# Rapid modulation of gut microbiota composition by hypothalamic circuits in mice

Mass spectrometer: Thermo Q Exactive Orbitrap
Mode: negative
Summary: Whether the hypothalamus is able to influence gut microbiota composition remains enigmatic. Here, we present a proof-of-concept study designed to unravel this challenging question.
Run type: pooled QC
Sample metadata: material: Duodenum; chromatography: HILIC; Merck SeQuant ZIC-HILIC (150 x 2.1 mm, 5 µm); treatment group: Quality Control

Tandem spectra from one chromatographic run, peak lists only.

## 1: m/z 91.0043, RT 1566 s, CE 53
strong (>30%): 64.9735 75.0972 77.2390 79.2641

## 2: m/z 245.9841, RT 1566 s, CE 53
strong (>30%): 61.9884
weak (<5%): 87.5575 108.2308

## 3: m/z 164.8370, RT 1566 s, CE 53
strong (>30%): 164.8374
medium (5-30%): 62.4821 74.6196 78.9595 84.8342 89.4010 91.9900 96.1402

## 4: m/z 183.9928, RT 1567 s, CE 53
strong (>30%): 68.9958 69.9993
medium (5-30%): 57.9757 112.9871 113.9904 159.1903
weak (<5%): 58.9307

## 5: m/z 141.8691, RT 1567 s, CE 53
strong (>30%): 53.9676 86.0657 91.9899 141.8695

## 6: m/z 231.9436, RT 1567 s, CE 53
strong (>30%): 61.9883
medium (5-30%): 99.9268
weak (<5%): 76.9071 86.0096 109.9371 146.9677 209.2099

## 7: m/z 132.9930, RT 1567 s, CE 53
strong (>30%): 68.9958
medium (5-30%): 91.0982 91.9896 115.0052

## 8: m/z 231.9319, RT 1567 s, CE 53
strong (>30%): 61.9884
medium (5-30%): 99.9267
weak (<5%): 50.9704 127.0663 150.9348 198.0408

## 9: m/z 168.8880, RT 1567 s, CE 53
strong (>30%): 61.9884 91.9918 122.8959
medium (5-30%): 61.9298

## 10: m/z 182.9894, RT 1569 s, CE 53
strong (>30%): 68.9958
medium (5-30%): 112.9871

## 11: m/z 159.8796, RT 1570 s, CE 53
strong (>30%): 61.9883 141.8692 159.8799
medium (5-30%): 91.9925 147.8735

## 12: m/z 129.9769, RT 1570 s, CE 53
strong (>30%): 61.9883
weak (<5%): 59.0751 90.9385 91.9923

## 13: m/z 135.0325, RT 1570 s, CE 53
strong (>30%): 65.0146 92.0262 135.0326
medium (5-30%): 51.9500 52.0007 52.9016 56.9896 66.0096 89.0252

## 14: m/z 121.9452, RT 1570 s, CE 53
strong (>30%): 61.9884
medium (5-30%): 61.0732 67.9959 94.0307 117.8402

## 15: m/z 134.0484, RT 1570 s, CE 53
strong (>30%): 107.0375 134.0483
medium (5-30%): 70.8299 82.3425 92.7309 97.7359 103.5398 108.4155 114.9530 125.4167

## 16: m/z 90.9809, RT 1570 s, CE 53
strong (>30%): 52.0339 53.9031 63.9024 71.9740 78.0759 82.9148 84.0674 84.1108

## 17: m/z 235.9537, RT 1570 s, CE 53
strong (>30%): 61.9883
medium (5-30%): 96.0947 100.9292
weak (<5%): 78.9238

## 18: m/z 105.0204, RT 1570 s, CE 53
strong (>30%): 59.0138
medium (5-30%): 68.3942 81.6901

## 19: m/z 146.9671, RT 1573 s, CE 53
strong (>30%): 61.9884

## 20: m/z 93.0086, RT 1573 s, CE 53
strong (>30%): 65.0144 65.9989 93.0105

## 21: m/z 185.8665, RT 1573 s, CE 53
strong (>30%): 61.9884 139.8744 157.8846
medium (5-30%): 57.9757 185.8673

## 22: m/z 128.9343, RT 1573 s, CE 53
strong (>30%): 84.9437 91.9914
medium (5-30%): 65.3211 67.3326 119.0801

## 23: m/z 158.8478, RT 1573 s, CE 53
strong (>30%): 104.6780 115.6949 158.8478
medium (5-30%): 55.8385 64.4277 69.1762 156.8393

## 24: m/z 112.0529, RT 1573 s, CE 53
strong (>30%): 112.0531
medium (5-30%): 58.4166 62.4461 65.7942 79.4980 91.9917

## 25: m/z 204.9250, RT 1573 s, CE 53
strong (>30%): 61.9884
medium (5-30%): 73.0928 78.9016 83.8649 110.9009 122.1649 144.9699 148.0767

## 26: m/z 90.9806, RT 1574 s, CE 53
strong (>30%): 75.9024 78.6893 85.9921

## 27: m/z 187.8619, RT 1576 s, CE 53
strong (>30%): 61.9883 141.8695 159.8800
medium (5-30%): 187.8621

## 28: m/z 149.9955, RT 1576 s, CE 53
strong (>30%): 77.0244 106.0061 106.9621 125.1264

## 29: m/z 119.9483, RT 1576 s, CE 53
strong (>30%): 61.9883
weak (<5%): 91.9892 91.9941 98.0617 112.0306

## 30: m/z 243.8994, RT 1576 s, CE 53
strong (>30%): 61.9884
medium (5-30%): 91.9905 243.8990
weak (<5%): 75.0354 89.9263 103.9214

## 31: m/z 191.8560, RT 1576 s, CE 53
strong (>30%): 61.9884 145.8636 163.8739
medium (5-30%): 191.8555
weak (<5%): 69.0387 91.9924 127.0635

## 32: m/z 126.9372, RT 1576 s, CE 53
strong (>30%): 82.9466
medium (5-30%): 54.8718 58.5332 64.8036 75.3579 77.8298 86.0101 90.6773 91.9916 97.2952 125.4143

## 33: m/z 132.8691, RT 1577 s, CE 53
strong (>30%): 68.9959 115.0051 132.8694
medium (5-30%): 61.8898 67.0999 68.9927 70.9235 71.0139 91.9916 95.8878 112.9873 114.1364

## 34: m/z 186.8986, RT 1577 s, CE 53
strong (>30%): 61.9884 122.8957
medium (5-30%): 186.8990
weak (<5%): 77.0576 154.9654 180.8418

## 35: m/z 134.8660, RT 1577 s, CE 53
strong (>30%): 65.0146 92.0263 134.8667
medium (5-30%): 66.0100 89.0255 91.9921

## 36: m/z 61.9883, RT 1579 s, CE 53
strong (>30%): 61.9883

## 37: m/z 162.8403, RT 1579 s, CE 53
strong (>30%): 162.8405
medium (5-30%): 61.9883
weak (<5%): 97.9910 135.0546

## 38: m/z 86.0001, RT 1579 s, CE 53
strong (>30%): 86.0002
medium (5-30%): 72.3253

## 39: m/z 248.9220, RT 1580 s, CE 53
strong (>30%): 61.9883 73.0307 91.9909 99.9266 155.8523 162.0803 219.7670

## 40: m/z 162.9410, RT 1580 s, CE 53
strong (>30%): 61.9884
medium (5-30%): 52.1629 63.7491 76.3181 82.7402 91.9931 106.8027 121.5144

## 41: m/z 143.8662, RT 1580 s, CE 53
strong (>30%): 69.0326 69.0909 88.9425 91.9908 128.9984 129.8507 143.8663

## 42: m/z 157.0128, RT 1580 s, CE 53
strong (>30%): 56.6723 89.0253 96.8660 135.6990
medium (5-30%): 50.4758 52.3004 53.9227 54.5870 59.2666

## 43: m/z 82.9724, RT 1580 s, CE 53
strong (>30%): 72.6701 73.6171

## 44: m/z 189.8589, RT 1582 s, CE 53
strong (>30%): 61.9884 143.8665 161.8771
medium (5-30%): 189.8592

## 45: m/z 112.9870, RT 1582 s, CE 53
strong (>30%): 68.9959
weak (<5%): 91.9918 112.9870

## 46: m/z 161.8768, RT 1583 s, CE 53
strong (>30%): 143.8667 161.8772
medium (5-30%): 50.8313 51.2560 56.4341 67.2595 70.1786 121.9886 124.7650

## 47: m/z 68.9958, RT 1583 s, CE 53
strong (>30%): 60.1754

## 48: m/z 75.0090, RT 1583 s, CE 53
strong (>30%): 75.0090
medium (5-30%): 55.7198 57.3629 58.2677 63.8803

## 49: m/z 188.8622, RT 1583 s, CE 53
strong (>30%): 61.9884
medium (5-30%): 77.8739 91.9930 115.9673 117.9469 124.8928 142.8702 148.0247 160.8811

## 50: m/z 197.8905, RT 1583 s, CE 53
strong (>30%): 61.9883
medium (5-30%): 51.0158 72.0558 91.9904

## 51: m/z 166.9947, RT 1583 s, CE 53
strong (>30%): 68.9959 91.9914 160.8510

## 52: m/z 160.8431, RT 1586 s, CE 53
strong (>30%): 160.8434
weak (<5%): 59.3796 60.5401 64.2836 79.0518 89.6123 118.5032 129.6685 151.8935

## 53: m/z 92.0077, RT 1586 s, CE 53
strong (>30%): 50.8571 51.6781 58.1961 58.3543 61.0051 86.7290

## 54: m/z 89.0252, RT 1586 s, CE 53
strong (>30%): 89.0251
weak (<5%): 50.5562 53.8563 61.7657 67.7717 71.2331 87.0095

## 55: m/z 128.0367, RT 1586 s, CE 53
strong (>30%): 128.0368
medium (5-30%): 50.2178 69.7311 71.2242 72.2905 76.2429 78.4667 96.9157 98.7271

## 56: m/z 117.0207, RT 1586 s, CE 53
strong (>30%): 73.0297 99.9268 117.0213
medium (5-30%): 91.9892 91.9938

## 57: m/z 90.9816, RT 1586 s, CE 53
strong (>30%): 50.2228 53.9483 61.7542 69.0038 76.8614 87.0043

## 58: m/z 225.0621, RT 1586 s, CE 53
strong (>30%): 61.9883 87.9260 104.9292
medium (5-30%): 55.9867

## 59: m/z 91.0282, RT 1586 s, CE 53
strong (>30%): 66.4221 66.4384 86.7141

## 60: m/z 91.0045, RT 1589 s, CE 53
strong (>30%): 51.8201 73.8427

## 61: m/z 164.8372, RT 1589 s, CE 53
strong (>30%): 164.8374
medium (5-30%): 53.9758 57.0357 68.0141 78.9598 91.9912 98.1041

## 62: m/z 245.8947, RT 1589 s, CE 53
strong (>30%): 61.9883
weak (<5%): 68.9961 91.9917 125.9487 130.8839 182.2039

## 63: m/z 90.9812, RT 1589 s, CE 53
strong (>30%): 57.4218 59.5795 79.9657 80.2798

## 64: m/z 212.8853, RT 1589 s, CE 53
strong (>30%): 61.9884 120.9002
medium (5-30%): 58.8887 87.0653 184.9034

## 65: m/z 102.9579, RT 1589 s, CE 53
strong (>30%): 61.9885

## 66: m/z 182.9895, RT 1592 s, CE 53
strong (>30%): 68.9958
medium (5-30%): 112.9872

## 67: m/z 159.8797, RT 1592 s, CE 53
strong (>30%): 61.9883 141.8694 159.8799
medium (5-30%): 64.7076 82.1908 95.3774 96.3419 96.8323 110.2295

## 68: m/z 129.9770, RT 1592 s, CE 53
strong (>30%): 61.9883
weak (<5%): 77.7699 91.9890

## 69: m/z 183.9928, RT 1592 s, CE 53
strong (>30%): 68.9958 69.9992
medium (5-30%): 57.9756 91.9886 91.9939 112.9870 113.9901 137.8445 171.9436
weak (<5%): 102.9904 166.9617

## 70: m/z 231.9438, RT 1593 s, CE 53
strong (>30%): 61.9883
medium (5-30%): 99.9268
weak (<5%): 76.0731 102.8501 116.9291 128.1233

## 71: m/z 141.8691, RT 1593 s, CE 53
strong (>30%): 50.6657 71.7084 77.5486 80.5498 81.8235 86.2707 87.5884 122.9026 123.7283 127.9127

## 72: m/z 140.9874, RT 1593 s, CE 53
strong (>30%): 76.0752 77.1366 91.9936 132.3896

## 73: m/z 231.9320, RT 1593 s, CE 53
strong (>30%): 61.9883
medium (5-30%): 91.9925 99.9268
weak (<5%): 52.0088 105.0536

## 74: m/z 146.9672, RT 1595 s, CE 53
strong (>30%): 61.9883

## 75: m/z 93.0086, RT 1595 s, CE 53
strong (>30%): 65.0143 93.0098

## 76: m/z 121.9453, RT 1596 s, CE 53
strong (>30%): 61.9884
weak (<5%): 61.9252 67.0820 106.9051

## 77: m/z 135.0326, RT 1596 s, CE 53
strong (>30%): 65.0145 92.0261 135.0329
medium (5-30%): 89.0252 91.9901

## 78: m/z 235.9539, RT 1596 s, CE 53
strong (>30%): 61.9883
medium (5-30%): 72.0123 78.9427 138.0504
weak (<5%): 82.8796

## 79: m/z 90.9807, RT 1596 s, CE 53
strong (>30%): 59.2228 62.6048 73.4585

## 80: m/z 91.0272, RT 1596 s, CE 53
strong (>30%): 59.3817 60.2644 62.6681 63.1304 66.6756 86.7196

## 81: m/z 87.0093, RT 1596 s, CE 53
strong (>30%): 72.0414 72.4608 79.5985 87.0097

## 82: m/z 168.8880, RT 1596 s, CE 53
strong (>30%): 61.9885 91.9897 122.8956
medium (5-30%): 70.2914 93.6511

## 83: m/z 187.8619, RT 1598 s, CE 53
strong (>30%): 61.9883 141.8694 159.8800
medium (5-30%): 187.8624

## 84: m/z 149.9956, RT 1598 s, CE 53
strong (>30%): 85.6936 149.9962

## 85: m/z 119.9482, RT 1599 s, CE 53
strong (>30%): 61.9883
weak (<5%): 59.6182 60.7463 91.9905 93.6277 106.3300 109.0668

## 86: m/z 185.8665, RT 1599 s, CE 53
strong (>30%): 61.9884 139.8740 157.8847
medium (5-30%): 57.9757 91.9919

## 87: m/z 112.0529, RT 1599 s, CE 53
strong (>30%): 112.0528
medium (5-30%): 60.3582 66.2451 78.4590 83.0289 85.1357 91.9914

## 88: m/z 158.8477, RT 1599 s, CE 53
strong (>30%): 50.4626 66.1043 91.9918 97.6968 108.6378 120.7761 158.8480

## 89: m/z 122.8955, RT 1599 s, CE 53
strong (>30%): 67.1008 68.0327 91.9933 122.8957

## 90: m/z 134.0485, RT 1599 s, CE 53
strong (>30%): 107.0372 134.0483
medium (5-30%): 62.9377 68.0577

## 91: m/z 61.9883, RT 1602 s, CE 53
strong (>30%): 61.9883
